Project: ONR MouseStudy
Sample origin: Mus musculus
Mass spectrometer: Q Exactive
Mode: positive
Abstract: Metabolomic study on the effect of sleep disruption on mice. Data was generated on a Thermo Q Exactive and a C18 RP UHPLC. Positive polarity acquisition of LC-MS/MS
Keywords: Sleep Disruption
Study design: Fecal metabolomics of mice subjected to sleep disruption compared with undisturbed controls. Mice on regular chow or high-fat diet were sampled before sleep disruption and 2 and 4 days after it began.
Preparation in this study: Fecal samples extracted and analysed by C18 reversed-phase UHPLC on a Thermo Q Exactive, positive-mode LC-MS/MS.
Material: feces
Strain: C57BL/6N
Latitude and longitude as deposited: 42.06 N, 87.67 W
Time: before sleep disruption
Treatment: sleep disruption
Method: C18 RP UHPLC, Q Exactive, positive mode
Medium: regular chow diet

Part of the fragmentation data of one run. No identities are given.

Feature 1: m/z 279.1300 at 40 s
strong (>30%): 136.0758 116.0707
medium (5-30%): 279.1341 262.1072 234.1125 149.0237 137.0792 120.0806 119.0490 117.0744 86.0966 84.0809 72.0811 70.0655
weak (<5%): 262.1554 147.1126 147.0441 132.0806 130.0862 129.1023 114.0551 91.0542

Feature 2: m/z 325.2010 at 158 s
strong (>30%): 325.2042 307.1904 289.1790 211.0935 182.0810 164.0707 133.1011 125.0961 123.0803 121.0646 109.1014 109.0647 107.0856 97.0649 95.0856 93.0699 86.0965 84.0808 83.0493 81.0701 69.0702 67.0546

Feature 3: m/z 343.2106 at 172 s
strong (>30%): 343.2085 289.1792 125.0960 109.1013 107.0857 100.0758 97.0649 95.0855 86.0965 84.0810 81.0701 70.0654
medium (5-30%): 326.1965 163.1118 133.1013 123.0801 121.1012 119.0855 116.0709 93.0700 79.0544 69.0702

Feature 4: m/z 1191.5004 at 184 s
strong (>30%): 480.2776 462.2672 337.2523 126.0219
medium (5-30%): 498.2883 481.2824 463.2702 338.2554 319.2417 241.1948 227.1788 227.1432 213.1642 209.1324 208.0637 199.1481
weak (<5%): 499.2893 320.2454 225.1642 159.1165 145.1014 107.0857

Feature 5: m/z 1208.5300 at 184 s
strong (>30%): 462.2673 337.2522
medium (5-30%): 516.2968 499.2921 498.2886 481.2820 480.2781 463.2707 338.2556 319.2420 227.1434 209.1327 208.0640 126.0220
weak (<5%): 533.3248 320.2461 241.1946 227.1781 213.1640 199.1475 185.1327 159.1167

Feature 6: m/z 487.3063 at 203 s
strong (>30%): 487.3016 185.1329 173.1326 162.1126 159.1167 157.1015 147.1169 145.1012 140.0681 135.1165 133.1012 121.1011 119.0857 109.1011 107.0855 105.0698 95.0856 93.0699 86.0966 84.0809 81.0701 70.0654

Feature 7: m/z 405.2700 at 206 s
strong (>30%): 405.2744
medium (5-30%): 387.2533 369.2419 351.2306 333.2210 189.1119 185.1175 175.0972 171.1015 135.0803 133.1012 125.0960 121.1013 119.0854 111.0805 109.1013 107.0855 95.0854 93.0699 83.0857 81.0701 67.0546

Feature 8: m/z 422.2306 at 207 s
strong (>30%): 387.2016 369.2419 351.2319 189.1121 185.1172 175.0966 171.1015 153.0911 135.0804 125.0963 121.1012 120.0807 111.0805 109.1014 107.0854 97.0649 95.0856 93.0699 84.0809 83.0858 81.0700 69.0702

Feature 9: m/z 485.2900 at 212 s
strong (>30%): 449.2650 359.1602 203.1436 189.1273 177.1272 175.1117 173.1326 171.1168 161.1328 159.1168 157.1015 149.0962 145.1013 144.0654 140.0682 135.0804 133.1012 121.1014 119.0854 107.0855 95.0855 81.0700

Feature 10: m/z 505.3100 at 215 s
strong (>30%): 199.1483 191.1430 187.1481 185.1324 175.1480 173.1323 171.1167 161.1324 159.1169 148.0039 147.1167 145.1012 133.1012 131.0855 121.1012 119.0854 109.1012 107.0856 105.0699 95.0855 93.0699 81.0700

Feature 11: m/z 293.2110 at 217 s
strong (>30%): 293.2079 275.2002 163.1119 151.1117 119.0855 105.0700 95.0854 95.0492 93.0700 81.0701 67.0546
medium (5-30%): 223.1341 177.1277 149.0961 145.1012 133.1012 131.0857 121.1010 109.1012 107.0855 83.0856 55.0548

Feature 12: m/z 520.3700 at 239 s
strong (>30%): 221.1538 187.1485 185.1321 175.1479 173.1324 161.1330 159.1168 157.1007 147.1168 145.1014 135.1169 133.1011 125.0963 121.1012 119.0857 109.1011 107.0854 105.0700 95.0856 93.0701 81.0701 67.0547

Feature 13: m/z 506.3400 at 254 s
strong (>30%): 425.3050 191.1434 187.1479 175.1483 173.1323 161.1332 159.1171 149.1327 147.1169 145.1009 133.1011 130.0862 125.0960 123.0804 121.1011 119.0853 109.1014 107.0854 97.1013 95.0856 84.0810 81.0701

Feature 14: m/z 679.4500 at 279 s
strong (>30%): 679.4441
medium (5-30%): 379.0074 367.2104 360.3266 353.2298 151.1117 145.1017 140.0690 131.0865 126.0223 125.0960 119.0854 109.1015 107.0857 105.0698 99.0810 95.0853 93.0700 86.0968 83.0854 81.0703 71.0859

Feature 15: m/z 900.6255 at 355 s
strong (>30%): 433.2982 229.0011
medium (5-30%): 579.3774 434.3000 409.1714 339.0949 325.0764 299.0778 297.0994 283.0858 281.1043 270.9937 268.9779 267.0897 254.9992 254.9623 247.0122 240.9838 214.9853 213.0067 147.1201 91.0573

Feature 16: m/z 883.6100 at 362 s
strong (>30%): 433.2987 229.0010 214.9859
medium (5-30%): 593.5950 434.3015 339.0926 325.0785 295.9414 283.0847 268.9795 264.7306 254.9630 213.0061 147.1203 143.0009 139.8474 126.9186 112.0927 99.0180 91.0573

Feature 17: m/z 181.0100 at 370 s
strong (>30%): 139.9879 116.9720
medium (5-30%): 164.0820 148.9619 140.9959 125.9723 98.9612
weak (<5%): 171.9778 141.0660 140.0818 139.0979 132.9671 117.9797 115.9642 114.9563 57.9353

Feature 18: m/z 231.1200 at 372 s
strong (>30%): 231.1239 150.0663 83.0606
medium (5-30%): 173.0308 167.9625 165.9626 148.0869 130.0248 121.9728 119.9573 118.9494 107.0604
weak (<5%): 190.0967 149.0712 147.9516 147.0513 136.9596 123.9723 120.9647 120.9486 87.0191 82.0652

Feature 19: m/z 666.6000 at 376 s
strong (>30%): 171.0140
medium (5-30%): 391.3073 172.0141 155.0193 153.0035
weak (<5%): 643.5872 514.7697 442.2619 407.2993 392.3032 220.2416 204.9747

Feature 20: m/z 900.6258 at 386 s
strong (>30%): 433.2983 229.0015
medium (5-30%): 509.2951 434.2996 339.0922 325.0767 297.0994 283.0841 281.1048 268.9776 267.0894 254.9987 254.9617 247.0117 240.9835 230.0010 214.9853 213.0057 197.0115 147.1198 105.0729 91.0574

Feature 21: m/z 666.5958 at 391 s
strong (>30%): 171.0139
medium (5-30%): 391.3054 155.0192 153.0029
weak (<5%): 241.8268 214.9771 172.0148 112.0730 103.1082 61.9261

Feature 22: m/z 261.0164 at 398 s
strong (>30%): 194.0109 176.0005
medium (5-30%): 238.0007 219.9907 195.0138 184.9742 170.9950 152.9838 107.0606
weak (<5%): 239.0040 214.9852 177.0037 156.9794 152.0001 128.9843

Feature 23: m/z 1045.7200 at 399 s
strong (>30%): 434.2995 433.3005 229.0015 147.1200 91.0574
medium (5-30%): 836.1245 749.3724 699.8483 435.2954 281.1045 254.9632 247.0121 240.1355 232.9950 230.0326 217.1991 214.9858 213.0063 133.1045 105.0730 77.0421 73.0473

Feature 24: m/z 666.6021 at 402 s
strong (>30%): 171.0139
medium (5-30%): 391.3047 172.0129 155.0189 153.0033
weak (<5%): 643.5875 392.3077 311.1292 137.0083

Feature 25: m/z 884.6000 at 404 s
strong (>30%): 434.3003 433.2989 229.0017 147.1198
medium (5-30%): 579.3755 409.1692 338.3782 299.0801 281.1038 267.0894 254.9996 254.9623 247.0119 240.9827 217.1988 214.9850 213.0062 147.8632 133.1049 119.0888 91.0573 73.0470

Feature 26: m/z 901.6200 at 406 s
strong (>30%): 434.3000 433.2982 229.0014 147.1201
medium (5-30%): 579.3738 435.2979 325.0772 307.2106 283.0845 281.1058 267.0901 256.9785 254.9986 254.9625 247.0119 240.9833 232.9966 230.0019 214.9859 213.0059 197.0114 91.0573

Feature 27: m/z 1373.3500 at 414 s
strong (>30%): 299.0612 91.0574 73.0471
medium (5-30%): 920.0625 376.0765 372.1031 361.0262 360.0308 359.0284 358.0681 357.0691 356.0716 355.0682 301.0587 300.0616 287.0066 286.0105 285.0088 239.0952 225.0424 167.0554 93.0538

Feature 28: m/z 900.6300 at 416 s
strong (>30%): 433.2986 229.0013
medium (5-30%): 579.3752 509.2956 434.3008 409.1701 325.0777 283.0848 281.1046 267.0905 254.9986 254.9617 247.0121 240.9836 231.2134 230.0016 217.1978 214.9855 213.0069 197.0121 147.1200 91.0575

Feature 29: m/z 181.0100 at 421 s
strong (>30%): 139.9878 116.9719
medium (5-30%): 164.0817 148.9618 140.9958 125.9722 98.9612
weak (<5%): 171.9776 141.0657 140.0817 139.0978 132.9668 117.9797 115.9641 114.9563 57.9352

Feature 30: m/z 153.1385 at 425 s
strong (>30%): 153.1386 97.0096 89.0020 88.0043
medium (5-30%): 138.9799 135.9701 133.9746 126.0661 124.0869 117.9595 115.9640 112.0180 111.0202 110.0712 101.0111 100.0142 98.0073 90.0006 78.9990
weak (<5%): 140.9754 116.9721 79.9966

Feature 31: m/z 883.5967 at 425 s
strong (>30%): 434.2981 433.2994 254.9626 229.0010
medium (5-30%): 747.7793 716.1051 555.0052 509.2982 325.0760 283.0843 281.1055 267.0896 255.0016 247.0126 240.9827 217.1968 214.9853 213.0069 197.0108 147.1199 133.1041 91.0572

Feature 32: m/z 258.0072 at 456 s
strong (>30%): 104.0083 87.9771
medium (5-30%): 190.0199 147.0141 105.0037 90.9767 80.9480
weak (<5%): 148.0094 107.0606

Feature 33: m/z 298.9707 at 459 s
strong (>30%): 162.9978 90.9767
medium (5-30%): 190.0197 184.8888 164.0013 104.0083 89.0597 87.9771
weak (<5%): 283.1747 230.9850 184.9434 147.0146 135.0025 133.0856 80.9481

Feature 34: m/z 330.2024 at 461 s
strong (>30%): 207.1241 165.1135 124.0870
medium (5-30%): 208.1274 166.0976 148.0869 125.0707 90.9766 83.0605
weak (<5%): 230.1401 167.1006 166.1169 125.0903 107.0602

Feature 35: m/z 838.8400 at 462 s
strong (>30%): 226.9515 158.9641 90.9767
medium (5-30%): 430.9134 362.9262
weak (<5%): 550.2700 294.9386 252.1712 216.9223 133.1231

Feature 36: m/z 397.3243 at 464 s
strong (>30%): 397.3244 380.3167 379.3139
weak (<5%): 321.3261
